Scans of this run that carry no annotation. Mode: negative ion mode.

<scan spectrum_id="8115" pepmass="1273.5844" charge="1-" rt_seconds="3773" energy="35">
<mzs>967.367 1007.525 1025.543 1026.559 1043.470 1044.533 1085.493 1093.429 1231.529 1232.588</mzs>
<intensities>39 28 53 36 57 26 25 29 100 69</intensities>
</scan>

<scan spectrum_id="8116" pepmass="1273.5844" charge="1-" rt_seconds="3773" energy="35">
<mzs>968.433 1008.600 1026.582 1044.597 1068.545 1086.505 1094.535 1214.642 1232.550 1233.578</mzs>
<intensities>39 34 71 76 31 46 39 28 100 61</intensities>
</scan>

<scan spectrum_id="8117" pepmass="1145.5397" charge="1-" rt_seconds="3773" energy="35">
<mzs>766.947 915.537 941.506 964.532 965.944 1006.932 1052.436 1068.163 1082.734 1127.432</mzs>
<intensities>60 47 33 100 72 87 27 25 24 75</intensities>
</scan>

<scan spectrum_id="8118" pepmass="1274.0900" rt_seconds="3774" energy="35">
<mzs>923.666 967.500 1009.495 1025.480 1043.548 1067.434 1085.438 1093.388 1231.534 1232.663</mzs>
<intensities>18 21 19 56 54 18 33 24 100 19</intensities>
</scan>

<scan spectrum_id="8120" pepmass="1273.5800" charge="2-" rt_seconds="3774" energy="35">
<mzs>923.434 967.527 989.644 1007.481 1025.493 1043.490 1067.494 1085.338 1093.501 1231.592</mzs>
<intensities>26 41 20 30 78 72 22 37 30 100</intensities>
</scan>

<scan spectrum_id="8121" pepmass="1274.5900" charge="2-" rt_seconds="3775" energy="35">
<mzs>967.516 1025.523 1026.515 1043.541 1061.500 1085.425 1231.526 1232.645 1938.149 1993.358</mzs>
<intensities>18 27 16 29 14 18 60 23 36 100</intensities>
</scan>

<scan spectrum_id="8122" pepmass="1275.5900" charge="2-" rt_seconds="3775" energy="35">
<mzs>924.483 968.430 1026.492 1044.365 1068.553 1086.498 1094.492 1231.747 1232.618 1233.588</mzs>
<intensities>32 33 55 56 25 38 31 24 100 52</intensities>
</scan>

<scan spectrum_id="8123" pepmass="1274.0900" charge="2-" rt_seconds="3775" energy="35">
<mzs>923.469 967.464 1007.535 1025.502 1043.608 1061.508 1085.466 1093.485 1213.561 1231.500</mzs>
<intensities>36 36 27 64 69 23 32 26 22 100</intensities>
</scan>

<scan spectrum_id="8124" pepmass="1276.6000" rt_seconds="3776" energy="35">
<mzs>969.429 1009.611 1026.770 1027.604 1045.546 1087.509 1095.467 1232.719 1233.540 1234.549</mzs>
<intensities>19 23 20 52 33 23 23 20 100 36</intensities>
</scan>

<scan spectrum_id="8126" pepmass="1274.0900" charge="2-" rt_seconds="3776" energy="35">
<mzs>923.521 967.441 989.599 1007.578 1025.438 1043.499 1067.608 1085.474 1093.480 1231.485</mzs>
<intensities>31 39 18 24 46 59 19 35 26 100</intensities>
</scan>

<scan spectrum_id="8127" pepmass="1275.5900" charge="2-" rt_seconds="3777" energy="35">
<mzs>968.598 1025.584 1026.521 1027.570 1043.640 1044.474 1068.527 1086.477 1232.504 1233.530</mzs>
<intensities>21 18 53 19 20 48 21 27 100 46</intensities>
</scan>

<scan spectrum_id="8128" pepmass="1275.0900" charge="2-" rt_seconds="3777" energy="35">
<mzs>924.579 967.580 968.394 1025.625 1026.561 1044.524 1086.389 1094.549 1231.801 1232.564</mzs>
<intensities>25 26 31 47 72 46 28 37 57 100</intensities>
</scan>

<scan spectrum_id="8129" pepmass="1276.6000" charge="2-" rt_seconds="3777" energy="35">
<mzs>969.473 1009.572 1011.471 1027.463 1044.659 1045.560 1087.529 1095.546 1233.446 1234.615</mzs>
<intensities>17 18 17 41 20 45 25 22 100 38</intensities>
</scan>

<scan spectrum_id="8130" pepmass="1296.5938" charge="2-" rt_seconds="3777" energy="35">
<mzs>581.464 1086.069 1177.760 1263.527 1265.908 1267.672 1959.107 1982.387 1992.220 1995.113</mzs>
<intensities>31 100 30 32 66 47 61 34 59 32</intensities>
</scan>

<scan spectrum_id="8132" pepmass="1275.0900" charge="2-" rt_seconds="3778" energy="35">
<mzs>924.425 968.588 1025.648 1026.643 1043.559 1044.613 1086.605 1094.576 1231.550 1232.554</mzs>
<intensities>17 16 20 44 20 39 29 24 38 100</intensities>
</scan>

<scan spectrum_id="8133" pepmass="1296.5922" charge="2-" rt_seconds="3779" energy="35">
<mzs>925.486 1033.366 1084.832 1116.736 1121.536 1132.431 1177.503 1205.122 1273.637 1974.948</mzs>
<intensities>100 29 75 58 54 28 50 80 38 83</intensities>
</scan>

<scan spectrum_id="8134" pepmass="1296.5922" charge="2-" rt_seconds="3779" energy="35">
<mzs>641.650 891.405 1069.752 1085.859 1093.480 1214.366 1255.271 1266.337 1278.579 1961.204</mzs>
<intensities>20 22 26 20 19 66 100 53 28 41</intensities>
</scan>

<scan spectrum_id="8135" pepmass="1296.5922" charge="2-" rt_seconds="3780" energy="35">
<mzs>579.610 920.588 1084.063 1116.586 1213.316 1236.932 1254.285 1944.541 1996.529</mzs>
<intensities>5 4 5 5 4 3 4 100 15</intensities>
</scan>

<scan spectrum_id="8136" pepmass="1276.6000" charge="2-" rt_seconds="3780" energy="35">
<mzs>925.531 968.649 1026.501 1027.526 1045.544 1087.491 1095.553 1232.695 1233.585 1234.571</mzs>
<intensities>27 31 28 66 43 44 29 31 100 48</intensities>
</scan>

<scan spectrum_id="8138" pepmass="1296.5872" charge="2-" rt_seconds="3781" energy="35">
<mzs>1116.489 1144.695 1154.055 1184.020 1237.022 1252.535 1275.390 1277.510 1894.066 1986.334</mzs>
<intensities>100 18 13 36 12 14 37 21 19 16</intensities>
</scan>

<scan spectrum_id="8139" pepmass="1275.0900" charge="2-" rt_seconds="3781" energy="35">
<mzs>923.541 968.552 1025.499 1026.573 1043.484 1044.517 1086.491 1231.591 1232.544 1969.027</mzs>
<intensities>25 24 24 44 20 45 34 52 100 22</intensities>
</scan>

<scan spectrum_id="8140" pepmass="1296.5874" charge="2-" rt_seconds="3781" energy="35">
<mzs>925.407 1133.498 1183.128 1992.824 1997.816</mzs>
<intensities>3 3 3 100 5</intensities>
</scan>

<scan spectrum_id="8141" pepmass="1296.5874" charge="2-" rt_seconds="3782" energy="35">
<mzs>508.138 920.491 1116.884 1117.537 1181.399 1192.898 1194.679 1254.829 1941.113 1963.686</mzs>
<intensities>54 38 32 44 59 52 35 41 88 100</intensities>
</scan>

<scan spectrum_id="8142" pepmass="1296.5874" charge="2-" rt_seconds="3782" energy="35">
<mzs>393.267 712.314 844.449 875.542 1101.425 1116.446 1273.599 1938.544 1968.650 1973.349</mzs>
<intensities>86 69 69 100 74 88 87 69 72 66</intensities>
</scan>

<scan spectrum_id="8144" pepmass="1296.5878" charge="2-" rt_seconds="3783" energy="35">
<mzs>1117.616 1173.446 1255.662 1973.371 1992.684</mzs>
<intensities>5 5 4 100 40</intensities>
</scan>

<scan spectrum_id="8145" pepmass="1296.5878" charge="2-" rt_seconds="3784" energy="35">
<mzs>920.445 1127.457 1153.244 1213.222 1234.721 1243.887 1265.138 1275.547 1317.521 1318.624</mzs>
<intensities>31 50 69 67 34 43 100 61 39 74</intensities>
</scan>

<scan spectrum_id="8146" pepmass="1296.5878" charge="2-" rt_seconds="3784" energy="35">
<mzs>670.380 1027.594 1040.979 1041.665 1267.923 1273.349 1915.264 1943.984 1974.831 1977.313</mzs>
<intensities>26 31 55 29 60 100 32 23 31 29</intensities>
</scan>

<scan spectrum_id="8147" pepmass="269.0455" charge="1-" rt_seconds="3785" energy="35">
<mzs>159.046 180.136 181.094 196.064 196.996 201.079 224.053 225.029 227.038 241.140</mzs>
<intensities>16 21 66 28 40 85 56 100 30 47</intensities>
</scan>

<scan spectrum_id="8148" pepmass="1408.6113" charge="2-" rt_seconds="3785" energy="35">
<mzs>1045.087 1347.315 1372.321 1920.649 1961.256 1962.222 1971.750 1981.662 1994.462 1996.487</mzs>
<intensities>7 21 11 100 7 11 12 7 98 19</intensities>
</scan>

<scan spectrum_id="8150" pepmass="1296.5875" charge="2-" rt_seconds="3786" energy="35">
<mzs>925.630 926.427 1237.646 1247.094 1263.768 1273.771 1277.116 1278.918 1893.798 1936.504</mzs>
<intensities>100 71 46 36 34 30 29 100 39 73</intensities>
</scan>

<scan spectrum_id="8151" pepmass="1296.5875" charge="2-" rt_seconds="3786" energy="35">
<mzs>1020.787 1121.848 1184.998 1235.775 1268.067 1268.682 1277.032 1364.546 1911.453 1995.187</mzs>
<intensities>37 34 49 84 35 100 40 29 59 56</intensities>
</scan>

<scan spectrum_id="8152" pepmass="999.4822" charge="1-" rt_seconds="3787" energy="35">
<mzs>543.387 939.366 957.586 975.127 981.522</mzs>
<intensities>58 59 44 100 77</intensities>
</scan>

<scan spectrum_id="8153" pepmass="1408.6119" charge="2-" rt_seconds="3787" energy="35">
<mzs>1142.714 1196.091 1345.264 1371.814 1372.445 1373.073 1964.569 1983.055 1997.155 1999.217</mzs>
<intensities>39 98 31 66 47 73 35 50 100 29</intensities>
</scan>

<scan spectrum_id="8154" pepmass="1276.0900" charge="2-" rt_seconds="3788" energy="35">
<mzs>968.453 969.472 1026.690 1027.547 1044.553 1045.565 1087.639 1095.433 1232.460 1233.542</mzs>
<intensities>21 22 30 44 21 34 27 24 23 100</intensities>
</scan>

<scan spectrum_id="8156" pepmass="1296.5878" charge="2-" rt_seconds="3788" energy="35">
<mzs>706.378 818.469 1138.589 1235.710 1236.898 1246.689 1254.749 1267.018 1268.234 1996.974</mzs>
<intensities>16 25 26 20 18 64 15 27 32 100</intensities>
</scan>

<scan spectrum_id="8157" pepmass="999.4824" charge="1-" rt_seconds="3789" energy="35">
<mzs>749.222 835.474 895.604 939.688 963.429 978.545 979.252</mzs>
<intensities>100 20 98 73 34 72 46</intensities>
</scan>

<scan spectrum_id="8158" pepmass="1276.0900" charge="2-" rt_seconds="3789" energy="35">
<mzs>925.607 1009.633 1026.596 1027.584 1044.537 1045.471 1087.546 1232.616 1233.507 1998.536</mzs>
<intensities>22 21 37 42 23 44 23 35 100 68</intensities>
</scan>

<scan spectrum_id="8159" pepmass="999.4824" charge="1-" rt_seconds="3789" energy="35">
<mzs>426.620 639.442 980.381 981.554</mzs>
<intensities>100 64 48 57</intensities>
</scan>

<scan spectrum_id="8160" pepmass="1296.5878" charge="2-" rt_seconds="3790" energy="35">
<mzs>597.142 1074.421 1117.674 1122.462 1197.453 1238.575 1254.593 1366.391 1977.719 1999.586</mzs>
<intensities>76 60 56 62 100 62 100 68 76 92</intensities>
</scan>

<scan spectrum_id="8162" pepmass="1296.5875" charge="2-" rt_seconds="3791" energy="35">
<mzs>926.508 1116.937 1118.801 1136.648 1195.471 1266.905 1267.997 1277.364 1969.956 1989.313</mzs>
<intensities>6 4 6 6 5 8 12 10 100 7</intensities>
</scan>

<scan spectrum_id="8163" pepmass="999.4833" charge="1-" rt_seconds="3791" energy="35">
<mzs>541.177 583.696 641.419 655.499 791.409 936.847 981.529</mzs>
<intensities>28 85 33 18 39 78 100</intensities>
</scan>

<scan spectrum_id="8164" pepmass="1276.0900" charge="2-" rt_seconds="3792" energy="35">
<mzs>924.575 1026.472 1027.482 1044.576 1045.540 1069.451 1087.485 1095.505 1232.748 1233.554</mzs>
<intensities>23 30 67 26 51 27 32 33 44 100</intensities>
</scan>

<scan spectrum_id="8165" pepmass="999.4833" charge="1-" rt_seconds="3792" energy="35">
<mzs>964.477 982.866</mzs>
<intensities>100 44</intensities>
</scan>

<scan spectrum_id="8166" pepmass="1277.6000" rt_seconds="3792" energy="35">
<mzs>970.516 1027.478 1028.527 1045.759 1046.575 1088.459 1216.495 1233.927 1234.599 1235.671</mzs>
<intensities>30 21 50 30 47 37 23 26 100 63</intensities>
</scan>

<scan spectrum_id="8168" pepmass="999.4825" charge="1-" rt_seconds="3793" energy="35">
<mzs>516.525</mzs>
<intensities>100</intensities>
</scan>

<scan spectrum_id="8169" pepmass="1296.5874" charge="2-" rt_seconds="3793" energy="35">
<mzs>564.434 1122.036 1134.937 1154.460 1196.793 1222.051 1268.155 1269.103 1967.439 1992.242</mzs>
<intensities>15 19 62 24 14 14 19 40 47 100</intensities>
</scan>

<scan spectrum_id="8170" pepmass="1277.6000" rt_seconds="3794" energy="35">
<mzs>970.445 1027.552 1028.536 1045.493 1046.504 1070.497 1088.510 1096.512 1234.484 1235.625</mzs>
<intensities>19 17 32 15 30 14 27 15 100 23</intensities>
</scan>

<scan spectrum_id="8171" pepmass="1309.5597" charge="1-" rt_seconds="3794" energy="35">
<mzs>514.838 1194.369 1233.389 1265.764 1274.099 1285.540</mzs>
<intensities>16 26 35 64 78 100</intensities>
</scan>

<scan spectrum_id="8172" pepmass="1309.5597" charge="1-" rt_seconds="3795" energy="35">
<mzs>695.797 1087.536 1128.355 1277.135</mzs>
<intensities>98 100 76 85</intensities>
</scan>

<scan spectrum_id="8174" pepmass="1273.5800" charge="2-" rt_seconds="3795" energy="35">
<mzs>881.567 923.458 967.531 1007.567 1025.461 1043.498 1067.374 1085.580 1093.432 1231.589</mzs>
<intensities>19 26 30 21 53 40 21 27 18 100</intensities>
</scan>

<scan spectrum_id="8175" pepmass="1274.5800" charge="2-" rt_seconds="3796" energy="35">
<mzs>923.432 1007.465 1025.533 1026.469 1043.491 1044.520 1085.374 1093.361 1231.594 1232.511</mzs>
<intensities>19 21 47 33 39 19 23 17 100 47</intensities>
</scan>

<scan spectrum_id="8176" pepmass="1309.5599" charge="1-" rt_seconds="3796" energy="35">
<mzs>1274.801 1277.103 1285.971</mzs>
<intensities>33 100 48</intensities>
</scan>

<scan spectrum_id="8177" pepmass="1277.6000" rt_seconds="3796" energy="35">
<mzs>926.451 970.527 1027.554 1028.566 1029.597 1046.552 1088.557 1096.490 1234.564 1235.530</mzs>
<intensities>21 23 25 36 20 48 27 22 100 38</intensities>
</scan>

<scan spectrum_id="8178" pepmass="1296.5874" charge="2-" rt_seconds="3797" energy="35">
<mzs>688.539 788.396 928.710 1013.329 1022.408 1123.668 1181.472 1205.504 1277.672 1822.065</mzs>
<intensities>79 56 60 100 44 64 64 73 99 45</intensities>
</scan>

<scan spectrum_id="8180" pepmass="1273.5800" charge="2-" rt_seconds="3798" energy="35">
<mzs>923.472 967.533 1007.475 1025.513 1043.517 1067.451 1085.367 1093.513 1231.512 1997.381</mzs>
<intensities>29 36 24 53 49 26 29 30 100 67</intensities>
</scan>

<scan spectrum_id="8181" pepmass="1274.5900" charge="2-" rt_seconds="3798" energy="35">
<mzs>923.403 967.440 1025.509 1026.546 1043.528 1044.625 1085.426 1093.434 1231.553 1232.602</mzs>
<intensities>25 29 56 26 41 33 23 36 100 60</intensities>
</scan>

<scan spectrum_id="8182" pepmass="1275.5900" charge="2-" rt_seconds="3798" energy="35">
<mzs>924.522 968.472 1026.507 1027.507 1044.627 1045.695 1086.498 1094.508 1232.569 1233.554</mzs>
<intensities>27 39 53 23 50 23 39 22 100 72</intensities>
</scan>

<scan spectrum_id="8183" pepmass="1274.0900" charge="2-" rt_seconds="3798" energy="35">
<mzs>881.516 923.483 967.462 1025.490 1043.480 1085.433 1093.466 1231.459 1232.492 1993.410</mzs>
<intensities>3 5 6 10 14 8 6 22 3 100</intensities>
</scan>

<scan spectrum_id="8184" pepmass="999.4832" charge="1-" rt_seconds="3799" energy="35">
<mzs>518.337 749.318 867.557 956.593 965.443 983.213</mzs>
<intensities>23 34 64 46 11 100</intensities>
</scan>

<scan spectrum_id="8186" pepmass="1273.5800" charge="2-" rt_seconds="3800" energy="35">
<mzs>923.427 967.475 1007.438 1025.542 1043.484 1067.542 1085.595 1093.514 1213.664 1231.614</mzs>
<intensities>23 34 24 60 49 15 20 23 14 100</intensities>
</scan>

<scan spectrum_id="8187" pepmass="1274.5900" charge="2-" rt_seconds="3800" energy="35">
<mzs>923.522 967.459 1007.474 1025.527 1026.608 1043.595 1085.467 1093.458 1231.548 1232.563</mzs>
<intensities>33 39 22 72 34 47 43 28 100 53</intensities>
</scan>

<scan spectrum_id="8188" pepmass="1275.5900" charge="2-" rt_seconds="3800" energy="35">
<mzs>924.550 968.479 1008.582 1026.546 1027.575 1044.533 1086.538 1094.541 1232.565 1233.516</mzs>
<intensities>25 30 27 60 24 43 35 30 100 45</intensities>
</scan>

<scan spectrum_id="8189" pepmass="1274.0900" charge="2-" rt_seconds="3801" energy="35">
<mzs>881.587 923.460 967.450 1009.404 1025.504 1043.527 1067.572 1085.451 1093.501 1231.570</mzs>
<intensities>21 27 34 18 47 58 21 29 21 100</intensities>
</scan>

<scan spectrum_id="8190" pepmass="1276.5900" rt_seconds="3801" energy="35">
<mzs>969.484 1026.529 1027.514 1028.589 1044.691 1045.518 1087.483 1095.524 1233.570 1234.607</mzs>
<intensities>29 20 52 22 22 47 30 22 100 38</intensities>
</scan>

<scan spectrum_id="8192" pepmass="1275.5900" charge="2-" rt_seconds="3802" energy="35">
<mzs>968.460 1008.561 1010.395 1025.689 1026.537 1044.529 1086.510 1094.514 1232.594 1233.626</mzs>
<intensities>25 23 23 23 52 59 31 35 100 35</intensities>
</scan>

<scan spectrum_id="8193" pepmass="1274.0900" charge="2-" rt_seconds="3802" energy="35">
<mzs>923.494 967.436 1007.497 1009.360 1025.489 1043.474 1061.526 1085.467 1093.442 1231.587</mzs>
<intensities>26 47 17 24 68 44 15 37 26 100</intensities>
</scan>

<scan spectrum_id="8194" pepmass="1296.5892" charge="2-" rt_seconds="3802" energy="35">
<mzs>933.462 1195.489 1212.285 1213.583 1237.150 1319.796 1764.467 1940.026 1976.629 1995.579</mzs>
<intensities>20 16 23 16 20 33 16 13 21 100</intensities>
</scan>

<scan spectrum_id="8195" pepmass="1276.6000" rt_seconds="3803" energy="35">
<mzs>969.540 1026.613 1027.460 1028.568 1045.482 1046.427 1087.504 1095.485 1233.538 1234.519</mzs>
<intensities>17 17 54 17 38 17 28 27 100 25</intensities>
</scan>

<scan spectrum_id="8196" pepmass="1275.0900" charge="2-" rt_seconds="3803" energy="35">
<mzs>924.555 967.805 968.610 1010.333 1025.509 1026.558 1044.521 1086.468 1094.529 1232.574</mzs>
<intensities>22 20 26 29 20 51 48 37 24 100</intensities>
</scan>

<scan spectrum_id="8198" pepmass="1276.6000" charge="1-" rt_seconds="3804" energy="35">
<mzs>925.526 969.512 1009.390 1027.573 1045.571 1069.452 1087.456 1095.490 1233.596 1234.682</mzs>
<intensities>23 27 30 60 51 22 34 24 100 34</intensities>
</scan>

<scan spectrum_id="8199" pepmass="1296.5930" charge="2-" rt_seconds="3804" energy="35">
<mzs>685.338 708.380 747.603 926.677 1237.669 1244.557 1265.714 1270.603 1908.301 1943.286</mzs>
<intensities>41 50 48 37 29 100 68 50 37 33</intensities>
</scan>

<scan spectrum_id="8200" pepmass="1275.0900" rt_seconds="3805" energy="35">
<mzs>968.441 1008.495 1025.489 1026.521 1044.500 1068.572 1086.479 1094.635 1231.652 1232.529</mzs>
<intensities>30 20 18 48 37 21 28 20 20 100</intensities>
</scan>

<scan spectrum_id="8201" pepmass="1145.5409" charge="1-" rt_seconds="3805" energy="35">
<mzs>773.038 782.813 959.658 1007.499 1018.555 1057.059 1091.701 1103.922 1108.020 1113.447</mzs>
<intensities>10 23 16 19 9 100 33 30 8 13</intensities>
</scan>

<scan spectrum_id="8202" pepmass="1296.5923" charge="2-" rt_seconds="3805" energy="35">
<mzs>1116.566 1117.495 1215.029 1253.720 1273.998 1913.083 1936.406 1956.119 1983.078 1997.606</mzs>
<intensities>10 100 27 15 11 10 28 10 16 11</intensities>
</scan>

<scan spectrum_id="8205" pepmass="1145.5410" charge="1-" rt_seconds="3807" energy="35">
<mzs>625.525 714.627 954.860 958.738 994.684 1041.602 1100.663 1102.810 1108.788 1124.856</mzs>
<intensities>9 13 26 45 16 17 100 28 32 10</intensities>
</scan>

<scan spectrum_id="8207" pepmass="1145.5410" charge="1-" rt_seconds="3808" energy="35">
<mzs>697.450 821.460 849.914 955.853 966.657 971.614 1075.979 1100.559 1109.642 1112.767</mzs>
<intensities>100 38 40 36 30 35 32 54 45 66</intensities>
</scan>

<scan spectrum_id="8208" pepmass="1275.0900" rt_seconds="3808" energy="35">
<mzs>924.348 968.500 1008.349 1010.456 1026.513 1044.540 1062.528 1086.536 1094.486 1232.520</mzs>
<intensities>24 36 20 17 53 57 17 25 26 100</intensities>
</scan>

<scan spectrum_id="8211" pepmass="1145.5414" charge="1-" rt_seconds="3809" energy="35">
<mzs>803.615 872.585 938.948 958.723 982.916 1036.756 1086.168 1101.758 1123.941 1127.142</mzs>
<intensities>28 25 17 100 39 17 29 47 17 31</intensities>
</scan>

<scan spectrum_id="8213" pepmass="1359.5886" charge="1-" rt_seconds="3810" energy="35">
<mzs>1044.790 1050.686 1084.625 1085.429 1160.799 1183.054 1218.159 1273.380 1274.849 1316.451</mzs>
<intensities>47 29 25 25 21 20 15 100 29 20</intensities>
</scan>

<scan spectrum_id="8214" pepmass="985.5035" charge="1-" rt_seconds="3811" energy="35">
<mzs>569.423 710.074 777.450 795.702 827.363 925.490 927.994 941.581 952.606 961.507</mzs>
<intensities>95 29 68 32 18 29 78 56 33 100</intensities>
</scan>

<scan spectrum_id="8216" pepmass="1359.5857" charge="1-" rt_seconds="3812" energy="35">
<mzs>725.202 881.156 1041.858 1153.277 1206.772 1273.615 1274.661 1285.578 1296.563 1317.610</mzs>
<intensities>24 100 27 66 59 98 81 31 47 48</intensities>
</scan>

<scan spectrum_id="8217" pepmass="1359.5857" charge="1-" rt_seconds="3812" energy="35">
<mzs>633.915 909.730 971.427 1273.987 1274.851</mzs>
<intensities>92 36 35 20 100</intensities>
</scan>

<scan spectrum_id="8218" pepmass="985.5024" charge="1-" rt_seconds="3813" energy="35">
<mzs>507.424 695.395 707.404 795.499 802.558 810.788 869.577 910.495 966.747 967.607</mzs>
<intensities>100 79 78 87 98 32 36 35 85 73</intensities>
</scan>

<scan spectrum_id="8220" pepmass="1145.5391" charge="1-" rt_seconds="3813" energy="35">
<mzs>1018.032 1056.577 1072.518 1102.314</mzs>
<intensities>31 20 100 30</intensities>
</scan>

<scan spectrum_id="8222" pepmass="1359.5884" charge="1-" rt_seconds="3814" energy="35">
<mzs>1012.328 1071.019 1206.693 1262.199 1272.429 1273.898 1274.655 1316.732 1317.710 1328.828</mzs>
<intensities>64 17 17 20 31 100 32 45 45 81</intensities>
</scan>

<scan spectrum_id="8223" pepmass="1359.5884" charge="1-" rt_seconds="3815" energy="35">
<mzs>695.539 719.495 927.372 945.650 984.503 996.946 1090.375 1180.535 1274.418 1291.681</mzs>
<intensities>14 14 26 28 81 23 60 14 100 12</intensities>
</scan>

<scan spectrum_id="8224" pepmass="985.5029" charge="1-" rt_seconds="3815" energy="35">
<mzs>395.451 655.960 794.706 795.548 817.656 911.533 926.522 949.730 966.533 967.576</mzs>
<intensities>30 24 59 100 28 27 26 34 47 55</intensities>
</scan>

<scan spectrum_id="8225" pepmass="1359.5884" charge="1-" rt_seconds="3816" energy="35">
<mzs>1139.623 1196.619 1233.399 1275.750 1315.262 1328.889 1339.817 1343.479</mzs>
<intensities>16 26 9 47 100 42 18 70</intensities>
</scan>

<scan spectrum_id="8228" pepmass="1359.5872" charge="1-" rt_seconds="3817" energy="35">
<mzs>880.826 906.358 974.061 982.447 1084.945 1208.049 1274.415 1300.804 1315.858 1317.821</mzs>
<intensities>15 9 25 32 60 54 26 51 100 19</intensities>
</scan>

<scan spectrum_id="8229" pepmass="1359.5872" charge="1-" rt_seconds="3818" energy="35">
<mzs>917.186 1133.333 1301.822 1315.572</mzs>
<intensities>51 100 37 43</intensities>
</scan>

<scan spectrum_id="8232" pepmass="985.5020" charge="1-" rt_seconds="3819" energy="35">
<mzs>537.226 570.145 655.564 660.512 663.475 796.422 797.638 928.073 947.066 969.410</mzs>
<intensities>23 35 37 27 13 19 24 32 22 100</intensities>
</scan>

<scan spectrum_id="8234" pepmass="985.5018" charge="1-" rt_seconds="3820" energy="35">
<mzs>421.501 659.583 795.130 796.023 796.841 924.627 926.564 940.449 968.349 969.371</mzs>
<intensities>51 49 67 100 81 65 39 75 59 74</intensities>
</scan>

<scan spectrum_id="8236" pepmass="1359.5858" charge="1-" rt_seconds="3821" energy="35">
<mzs>728.604 882.382 1172.425 1177.666 1183.801 1189.340 1275.468</mzs>
<intensities>34 24 43 100 16 45 16</intensities>
</scan>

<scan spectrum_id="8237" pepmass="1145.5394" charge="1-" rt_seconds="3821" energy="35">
<mzs>817.300 941.557 1020.976 1082.708 1100.537 1128.542</mzs>
<intensities>35 34 100 30 20 25</intensities>
</scan>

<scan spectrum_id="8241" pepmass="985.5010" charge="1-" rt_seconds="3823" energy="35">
<mzs>525.494 538.283 722.748 796.412 797.588 799.646 805.666 942.521 969.184 970.034</mzs>
<intensities>23 26 23 30 100 26 26 22 56 37</intensities>
</scan>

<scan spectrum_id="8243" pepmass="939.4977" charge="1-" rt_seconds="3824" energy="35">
<mzs>423.481 455.439 523.467 595.354 613.415 731.467 749.492 793.584 877.442 921.540</mzs>
<intensities>10 25 57 25 58 68 9 30 74 100</intensities>
</scan>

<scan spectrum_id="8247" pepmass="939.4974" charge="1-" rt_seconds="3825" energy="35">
<mzs>435.368 455.453 523.427 595.348 613.559 731.501 749.493 793.501 877.527 921.494</mzs>
<intensities>7 23 36 14 47 46 12 28 56 100</intensities>
</scan>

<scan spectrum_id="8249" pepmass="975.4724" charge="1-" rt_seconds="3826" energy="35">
<mzs>435.200 489.553 490.448 939.513 956.352</mzs>
<intensities>3 18 25 100 3</intensities>
</scan>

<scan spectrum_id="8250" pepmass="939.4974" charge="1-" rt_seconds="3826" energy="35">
<mzs>523.477 524.483 613.488 614.536 731.472 732.508 877.509 878.496 921.486 922.445</mzs>
<intensities>54 36 63 43 53 36 64 63 100 99</intensities>
</scan>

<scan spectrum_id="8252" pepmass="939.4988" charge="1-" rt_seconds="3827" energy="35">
<mzs>455.486 465.463 523.502 595.439 613.542 731.510 749.561 793.517 877.481 921.425</mzs>
<intensities>28 7 48 22 65 52 11 18 50 100</intensities>
</scan>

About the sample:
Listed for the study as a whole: food metagenome, blank sample
MS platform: LTQ-FT (Thermo Fisher Scientific)
This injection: organism: food metagenome; food: Tofu
Dataset: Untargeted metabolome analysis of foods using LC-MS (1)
